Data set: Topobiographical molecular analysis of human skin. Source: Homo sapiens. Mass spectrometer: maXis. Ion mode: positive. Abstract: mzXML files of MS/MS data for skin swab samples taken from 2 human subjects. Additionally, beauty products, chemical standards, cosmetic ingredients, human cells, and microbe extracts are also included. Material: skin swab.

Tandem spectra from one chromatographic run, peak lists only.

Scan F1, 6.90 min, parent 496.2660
478.253 4; 378.197 4; 377.194 26; 357.225 10; 340.295 3; 297.155 4; 178.092 11; 177.089 100; 175.151 4; 158.120 6; 157.120 45; 137.132 3; 123.041 7; 105.032 25

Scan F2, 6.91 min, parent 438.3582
423.352 4; 422.354 25; 421.350 82; 377.323 5; 367.258 5; 240.150 19; 239.147 100; 227.237 5; 227.104 4; 209.090 4; 177.109 10; 163.130 4; 151.096 6; 133.084 21

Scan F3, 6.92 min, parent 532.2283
515.223 7; 394.188 5; 393.189 22; 377.193 14; 322.135 5; 321.132 11; 194.087 4; 193.083 26; 178.092 10; 177.090 100; 123.041 4; 122.032 5; 121.027 19; 105.032 11

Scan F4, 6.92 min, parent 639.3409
637.427 43; 637.248 47; 557.795 50; 433.309 57; 337.097 100; 326.208 55; 314.158 43; 309.180 45; 265.158 45; 210.054 45; 183.122 47; 177.115 52; 141.115 48; 105.035 43

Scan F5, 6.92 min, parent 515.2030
393.187 9; 378.199 4; 377.194 12; 321.136 3; 194.088 2; 193.083 5; 178.092 19; 177.089 100; 143.013 3; 123.043 6; 121.027 6; 111.043 3; 106.035 3; 105.032 25

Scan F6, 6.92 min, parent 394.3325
379.328 3; 378.326 18; 377.324 66; 315.286 3; 196.123 6; 195.121 100; 183.212 4; 177.110 10; 177.089 2; 151.096 4; 133.085 17; 127.148 3; 124.118 3; 107.069 3

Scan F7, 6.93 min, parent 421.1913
388.261 15; 387.257 19; 377.327 12; 373.241 11; 282.053 13; 281.052 75; 239.146 100; 183.210 11; 177.090 73; 171.136 15; 151.101 17; 133.083 33; 106.034 14; 105.032 89

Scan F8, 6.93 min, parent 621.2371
619.436 42; 583.329 11; 559.294 11; 433.297 12; 421.213 14; 378.193 10; 369.138 9; 337.105 15; 321.103 18; 221.118 9; 177.087 16; 163.074 100; 111.041 11; 105.032 37

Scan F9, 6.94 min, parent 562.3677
545.367 37; 474.312 37; 473.309 100; 455.299 34; 401.216 33; 345.263 39; 329.157 37; 327.251 79; 273.202 30; 255.193 76; 201.111 52; 129.053 24; 111.042 47; 101.059 23

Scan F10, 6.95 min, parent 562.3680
545.367 23; 474.312 28; 473.310 100; 455.297 26; 401.216 33; 345.261 45; 329.157 40; 327.251 100; 273.204 53; 255.192 60; 201.108 43; 129.053 43; 111.043 34; 101.058 25

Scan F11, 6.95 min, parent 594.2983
577.299 13; 505.243 13; 455.266 16; 383.203 18; 378.194 19; 377.193 77; 256.164 12; 255.157 66; 251.133 10; 201.111 19; 177.090 100; 165.089 11; 121.063 14; 105.031 25

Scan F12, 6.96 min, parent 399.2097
397.287 3; 356.980 1; 346.999 1; 271.073 2; 255.195 1; 179.093 2; 178.092 13; 177.090 100; 163.134 1; 125.092 2; 123.043 4; 106.035 5; 105.032 21; 91.053 1

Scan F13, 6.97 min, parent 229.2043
173.151 69; 153.123 36; 149.131 34; 149.058 42; 145.119 32; 139.116 26; 131.107 52; 125.092 42; 121.100 35; 118.089 27; 117.089 86; 109.100 23; 103.073 100; 95.084 25

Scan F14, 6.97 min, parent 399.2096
397.269 2; 397.155 2; 396.277 2; 380.366 2; 299.158 2; 273.046 2; 178.093 22; 177.089 100; 165.001 2; 163.068 2; 123.043 9; 106.037 4; 105.032 40; 101.095 2

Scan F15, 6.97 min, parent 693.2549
689.285 28; 421.208 42; 396.282 48; 349.156 38; 337.098 42; 251.044 98; 184.071 68; 178.095 44; 177.089 51; 163.073 34; 157.074 26; 150.061 35; 149.059 100; 105.033 61

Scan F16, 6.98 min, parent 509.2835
507.294 60; 495.373 36; 377.196 38; 343.279 100; 327.195 36; 314.031 31; 291.215 30; 191.142 32; 191.098 31; 177.110 30; 133.081 32; 125.092 29; 114.092 34; 105.029 30

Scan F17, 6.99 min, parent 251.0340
234.938 33; 233.222 31; 233.033 74; 207.209 28; 191.173 36; 175.010 28; 157.005 38; 153.064 29; 152.060 100; 127.111 31; 106.070 32; 103.074 29; 95.084 38; 91.053 35

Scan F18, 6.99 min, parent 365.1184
326.164 6; 252.048 16; 251.044 100; 243.095 12; 225.105 7; 203.133 6; 188.033 6; 163.079 7; 152.059 9; 148.996 6; 141.069 6; 123.079 6; 106.034 6; 105.034 6

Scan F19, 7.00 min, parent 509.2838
507.298 100; 493.371 53; 473.357 44; 471.352 31; 471.003 30; 431.230 33; 404.184 30; 377.189 76; 327.194 38; 255.228 64; 178.094 30; 158.994 36; 143.102 52; 105.033 31

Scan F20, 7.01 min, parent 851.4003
849.546 8; 848.577 10; 847.509 13; 836.380 9; 835.372 8; 831.467 9; 395.280 10; 379.202 12; 378.198 23; 377.192 100; 177.089 30; 129.057 11; 111.044 12; 105.032 15

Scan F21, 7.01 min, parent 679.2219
677.236 8; 595.319 7; 578.304 8; 577.294 8; 377.193 8; 367.141 11; 366.138 29; 365.134 100; 341.188 12; 338.105 8; 337.103 66; 177.089 14; 141.089 10; 105.031 9

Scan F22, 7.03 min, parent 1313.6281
1311.733 23; 1310.744 40; 1309.737 93; 1308.728 27; 1041.526 20; 895.474 23; 841.419 24; 802.436 20; 641.312 22; 402.221 52; 401.218 60; 273.166 52; 255.157 23; 201.111 100

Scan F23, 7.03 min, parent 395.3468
379.331 11; 378.327 21; 377.323 100; 271.262 12; 195.121 86; 187.146 8; 177.111 17; 159.115 17; 157.100 11; 145.101 11; 133.085 28; 128.061 7; 107.084 9; 105.069 19

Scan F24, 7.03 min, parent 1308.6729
695.349 10; 601.323 11; 473.274 8; 402.220 12; 401.215 66; 383.207 7; 274.166 9; 273.166 30; 256.161 6; 255.157 13; 202.115 11; 201.111 100; 129.052 11; 111.042 13

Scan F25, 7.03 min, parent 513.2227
391.209 10; 378.198 6; 377.190 22; 329.215 7; 192.109 9; 191.105 70; 178.093 13; 177.089 100; 143.012 10; 137.060 6; 123.042 6; 120.050 6; 119.048 21; 105.032 24

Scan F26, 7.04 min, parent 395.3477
378.329 33; 377.323 100; 275.272 21; 241.192 18; 227.178 19; 195.122 85; 177.110 20; 177.090 21; 159.115 40; 147.115 23; 145.099 64; 133.099 40; 133.085 29; 131.084 29

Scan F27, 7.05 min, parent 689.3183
687.333 25; 686.401 21; 685.401 18; 567.309 19; 551.282 16; 550.264 23; 379.206 35; 378.197 17; 345.224 16; 179.097 19; 178.093 22; 177.088 100; 111.045 17; 105.033 46

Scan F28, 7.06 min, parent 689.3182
687.441 28; 550.274 28; 386.399 26; 377.196 36; 366.131 62; 365.138 49; 338.104 31; 337.105 39; 242.086 25; 217.100 30; 177.089 100; 149.054 24; 105.032 38; 101.063 27

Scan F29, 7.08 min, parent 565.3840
563.394 79; 559.371 50; 557.392 80; 556.899 71; 545.372 98; 495.287 59; 402.219 59; 401.215 79; 328.259 61; 327.250 70; 273.168 66; 246.967 46; 201.115 100; 151.146 50

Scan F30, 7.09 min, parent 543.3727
541.461 25; 537.360 34; 535.889 28; 535.380 44; 534.884 100; 527.882 28; 527.371 41; 501.348 40; 455.300 23; 350.277 24; 337.108 28; 327.248 50; 133.084 44; 102.067 27

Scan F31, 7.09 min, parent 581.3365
579.348 100; 521.215 48; 488.754 63; 417.376 50; 376.223 52; 368.304 50; 312.209 48; 312.156 52; 267.157 61; 251.168 54; 247.154 52; 244.147 52; 180.100 54; 177.111 57

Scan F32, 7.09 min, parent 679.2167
677.466 9; 677.349 34; 558.397 6; 557.400 11; 367.141 8; 366.136 23; 365.134 100; 355.255 6; 338.106 12; 337.102 57; 177.087 8; 128.061 6; 123.121 5; 112.050 6

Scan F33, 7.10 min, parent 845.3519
842.428 30; 841.440 42; 799.385 36; 723.351 30; 623.294 34; 599.276 44; 545.233 65; 469.202 40; 302.165 52; 301.156 27; 178.091 31; 177.089 100; 129.053 38; 105.034 35

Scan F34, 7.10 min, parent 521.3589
515.845 20; 515.343 24; 513.873 37; 513.369 65; 512.869 100; 505.407 11; 414.757 26; 377.202 12; 329.305 11; 221.142 15; 216.131 11; 133.085 20; 117.088 17; 109.100 11

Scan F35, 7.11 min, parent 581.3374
579.344 74; 509.312 74; 417.782 61; 413.360 68; 342.146 68; 301.279 61; 267.154 63; 257.174 100; 211.136 63; 189.035 58; 183.042 63; 177.090 92; 129.053 61; 109.098 61

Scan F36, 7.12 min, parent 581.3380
579.354 28; 562.392 27; 561.386 19; 545.347 24; 457.277 16; 379.202 21; 378.194 20; 377.195 87; 342.270 34; 267.160 20; 258.176 31; 257.172 100; 177.089 87; 175.119 16

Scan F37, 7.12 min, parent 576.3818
560.384 33; 559.381 42; 488.325 52; 487.324 85; 469.314 19; 415.231 57; 359.273 31; 343.173 21; 342.272 30; 341.266 100; 261.109 22; 215.127 38; 129.054 36; 111.044 22

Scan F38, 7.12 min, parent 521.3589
519.397 40; 518.247 28; 513.872 57; 508.823 29; 501.236 31; 383.323 28; 361.000 28; 337.103 28; 273.698 30; 187.156 29; 181.121 32; 177.089 100; 133.082 40; 105.067 28

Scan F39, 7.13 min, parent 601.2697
599.336 54; 377.189 37; 366.140 48; 365.134 100; 337.100 44; 297.107 35; 292.040 37; 261.105 68; 258.179 52; 177.094 65; 167.014 38; 163.072 42; 111.041 37; 105.033 62

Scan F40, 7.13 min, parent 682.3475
679.355 12; 523.257 13; 377.194 32; 367.133 14; 366.135 58; 365.134 100; 341.282 11; 341.193 12; 338.100 16; 337.101 78; 336.776 10; 201.112 14; 177.090 32; 141.091 12

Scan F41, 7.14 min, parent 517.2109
457.173 30; 448.236 12; 439.165 15; 401.216 13; 400.194 21; 275.078 13; 273.167 23; 257.069 10; 201.111 48; 178.094 16; 177.089 100; 123.041 9; 111.043 15; 105.032 28

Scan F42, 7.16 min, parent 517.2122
509.250 10; 457.172 11; 401.214 9; 400.195 10; 348.177 8; 275.079 16; 273.167 26; 255.158 11; 201.111 35; 178.095 10; 177.089 100; 111.043 21; 105.032 35; 101.058 17

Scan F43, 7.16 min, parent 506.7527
401.215 17; 400.196 13; 397.718 11; 377.195 13; 328.187 13; 273.167 16; 228.131 10; 201.111 53; 183.095 15; 178.091 13; 177.089 100; 129.053 11; 111.042 29; 105.033 29

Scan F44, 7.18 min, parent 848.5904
846.412 31; 833.622 33; 832.598 95; 831.603 100; 616.700 35; 466.375 32; 441.280 29; 432.254 31; 429.213 40; 251.047 44; 241.217 29; 231.086 29; 177.092 47; 133.084 86

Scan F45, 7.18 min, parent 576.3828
559.386 48; 542.380 20; 541.371 31; 488.333 29; 487.321 49; 416.239 18; 415.232 59; 359.279 18; 343.176 20; 342.269 44; 341.266 100; 215.125 52; 111.042 30; 101.060 32

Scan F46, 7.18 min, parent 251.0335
249.218 27; 234.037 14; 233.035 100; 221.114 15; 213.085 17; 196.050 16; 169.065 16; 168.052 15; 153.069 65; 152.061 41; 135.119 14; 126.041 18; 95.047 16; 91.058 15

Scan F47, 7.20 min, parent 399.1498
396.366 11; 381.388 11; 380.387 8; 356.188 13; 319.217 8; 311.187 17; 303.289 22; 274.028 28; 273.027 100; 253.050 14; 201.169 8; 142.069 8; 113.094 8; 107.069 26

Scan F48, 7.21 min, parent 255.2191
237.219 47; 220.212 32; 219.209 100; 167.139 29; 163.147 49; 163.072 28; 153.126 42; 149.131 43; 139.110 31; 135.115 47; 123.117 20; 121.100 33; 107.084 21; 97.100 22

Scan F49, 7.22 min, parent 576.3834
560.385 14; 559.384 36; 541.369 18; 487.328 53; 415.232 48; 359.276 19; 343.172 17; 342.270 20; 341.267 100; 287.183 18; 255.194 20; 215.125 28; 129.053 15; 111.043 17

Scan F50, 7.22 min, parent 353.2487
347.229 66; 336.317 66; 331.217 61; 315.276 74; 282.277 55; 280.276 55; 275.266 55; 219.975 63; 219.028 71; 201.018 100; 183.960 55; 174.996 61; 151.095 63; 145.102 66

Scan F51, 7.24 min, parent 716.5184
701.534 8; 700.525 23; 699.524 47; 577.297 10; 378.197 8; 377.194 16; 338.107 10; 337.099 25; 329.302 10; 285.276 11; 178.093 11; 177.089 100; 133.085 9; 105.032 22

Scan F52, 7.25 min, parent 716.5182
700.526 14; 699.522 37; 699.336 8; 577.300 20; 505.242 8; 378.197 25; 377.194 73; 338.103 6; 337.101 23; 329.301 5; 178.092 6; 177.090 100; 133.084 6; 105.032 19

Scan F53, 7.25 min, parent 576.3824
560.384 33; 559.381 74; 542.375 28; 541.369 77; 487.323 28; 415.230 56; 401.216 36; 342.269 25; 341.266 100; 273.168 64; 215.128 35; 201.111 37; 129.053 30; 111.042 43

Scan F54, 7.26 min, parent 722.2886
719.564 20; 719.303 29; 599.288 17; 581.363 26; 399.178 19; 379.204 22; 378.191 21; 365.138 29; 338.104 19; 337.104 34; 177.087 100; 127.039 15; 123.041 18; 105.033 58

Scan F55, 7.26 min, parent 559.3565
541.370 26; 415.232 41; 402.214 18; 401.214 82; 341.267 100; 327.248 26; 287.184 19; 273.168 65; 215.125 23; 201.110 35; 177.088 32; 129.053 19; 111.043 33; 101.058 20

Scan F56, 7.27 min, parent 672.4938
657.500 14; 656.504 63; 655.496 100; 459.280 18; 377.190 7; 371.227 8; 329.304 20; 315.119 6; 285.278 14; 265.164 18; 221.135 7; 177.111 23; 163.075 10; 133.085 28

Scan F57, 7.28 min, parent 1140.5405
601.324 20; 583.367 21; 582.368 55; 581.367 100; 455.270 22; 401.210 38; 377.196 21; 273.168 24; 255.161 38; 201.111 81; 177.089 69; 149.093 20; 111.043 24; 105.034 49

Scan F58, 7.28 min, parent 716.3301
700.347 3; 699.339 5; 578.303 5; 577.298 14; 505.238 6; 378.197 20; 377.195 54; 338.107 3; 337.102 10; 178.094 13; 177.090 100; 123.043 6; 111.043 8; 105.032 26

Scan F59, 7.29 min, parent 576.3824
560.385 30; 559.382 76; 542.375 39; 541.373 72; 473.307 19; 415.231 52; 401.214 30; 345.262 18; 341.266 100; 327.251 24; 273.169 45; 201.108 22; 129.053 36; 111.043 39

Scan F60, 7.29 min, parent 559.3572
541.373 30; 415.232 48; 401.216 44; 342.272 22; 341.268 100; 327.252 29; 287.184 14; 273.167 46; 255.194 26; 215.126 29; 201.109 20; 129.054 26; 111.043 28; 101.058 18
